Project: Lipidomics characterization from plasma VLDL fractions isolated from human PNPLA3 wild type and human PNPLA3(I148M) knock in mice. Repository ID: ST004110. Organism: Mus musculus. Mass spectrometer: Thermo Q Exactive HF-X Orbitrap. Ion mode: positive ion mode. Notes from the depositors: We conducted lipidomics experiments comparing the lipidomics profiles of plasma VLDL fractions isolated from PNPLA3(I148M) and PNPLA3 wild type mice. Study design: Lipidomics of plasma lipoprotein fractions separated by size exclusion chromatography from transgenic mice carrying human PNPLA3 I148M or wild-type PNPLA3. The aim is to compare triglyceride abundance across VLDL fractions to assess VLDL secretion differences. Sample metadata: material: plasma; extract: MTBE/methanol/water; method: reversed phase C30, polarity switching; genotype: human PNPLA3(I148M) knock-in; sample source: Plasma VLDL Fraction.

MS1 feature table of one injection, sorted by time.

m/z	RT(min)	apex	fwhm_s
226.1378	12.93	9.5e4	5
784.5853	12.94	2.4e5	10
776.5459	12.94	2.4e5	22
709.5177	12.94	2.4e5	16
249.1461	12.94	1.1e5	13
218.1080	12.94	1.1e5	19
268.1021	12.94	1.0e5	25
335.2192	12.94	1.0e5	15
701.4104	12.96	2.6e5	18
793.5441	12.96	1.6e5	20
699.6393	12.96	1.6e5	26
405.1255	12.96	1.1e5	37
820.5579	12.96	1.1e5	11
737.5106	12.97	2.0e5	18
721.6219	12.97	1.3e5	7
364.3054	12.97	1.0e5	11
246.1206	12.97	9.9e4	7
340.3321	12.97	9.8e4	11
833.5706	12.98	3.1e5	19
765.5392	12.98	1.4e5	15
311.2557	12.98	1.1e5	11
240.1705	12.98	1.1e5	13
257.1722	13.00	1.6e5	49
356.9092	13.00	1.5e5	38
607.3914	13.00	1.4e5	8
506.5128	13.00	1.3e5	10
605.5985	13.00	9.9e4	11
736.5069	13.01	3.3e5	18
792.5430	13.01	2.4e5	21
819.5540	13.01	2.0e5	18
722.5289	13.01	1.7e5	17
356.2853	13.01	1.1e5	6
279.1815	13.03	1.3e5	48
216.1456	13.03	1.2e5	46
245.1359	13.04	9.9e4	7
378.3209	13.04	9.6e4	7
220.9346	13.06	1.2e5	19
429.3191	13.06	1.0e5	9
245.1720	13.07	1.6e5	43
302.2336	13.07	1.1e5	42
333.2395	13.09	1.0e5	12
638.6075	13.10	2.3e5	4
266.1965	13.10	1.5e5	13
293.2698	13.10	1.1e5	44
204.1239	13.10	1.1e5	4
837.5919	13.12	3.7e5	28
721.5076	13.12	2.7e5	20
834.5742	13.12	2.1e5	19
337.1980	13.12	1.6e5	6
265.2387	13.12	1.4e5	43
318.3004	13.12	1.2e5	6
222.1350	13.12	1.1e5	9
786.6841	13.13	3.5e5	13
395.3555	13.13	2.6e5	46
744.6750	13.13	2.5e5	22
227.1869	13.13	2.0e5	269
212.1586	13.13	1.9e5	225
751.6357	13.13	1.9e5	3
345.1883	13.13	1.7e5	147
255.0750	13.13	1.6e5	16
476.3069	13.13	1.6e5	14
265.1772	13.13	1.0e5	17
759.6722	13.15	3.9e5	12
760.6671	13.15	3.4e5	30
680.5774	13.15	3.1e5	18
733.5070	13.15	2.6e5	29
770.6900	13.15	2.5e5	18
814.7161	13.15	2.4e5	17
331.2089	13.15	1.9e5	9
381.1493	13.15	1.9e5	14
313.1981	13.15	1.5e5	253
266.1475	13.15	1.4e5	87
791.5677	13.16	3.9e5	8
396.2838	13.16	3.2e5	12
743.6768	13.16	2.7e5	13
761.6847	13.16	2.1e5	8
255.1450	13.16	2.1e5	11
323.1457	13.16	2.0e5	19
721.6187	13.16	1.8e5	11
325.1982	13.16	1.8e5	92
265.0908	13.16	1.6e5	95
807.0833	13.16	1.6e5	6
311.1446	13.16	1.4e5	8
728.4691	13.16	1.3e5	22
224.9220	13.17	3.7e5	14
911.5714	13.17	2.9e5	10
211.0926	13.17	1.8e5	209
785.6865	13.17	1.8e5	14
209.1649	13.17	1.3e5	56
1152.4006	13.19	2.6e5	4
753.2208	13.19	2.6e5	10
665.5973	13.19	2.2e5	10
679.6368	13.19	2.0e5	17
416.7970	13.19	1.8e5	7
754.0074	13.20	3.3e5	10
745.6926	13.20	2.3e5	10
223.0699	13.20	2.2e5	21
806.5777	13.20	1.4e5	6
753.2398	13.22	3.5e5	6
875.7570	13.22	1.9e5	12
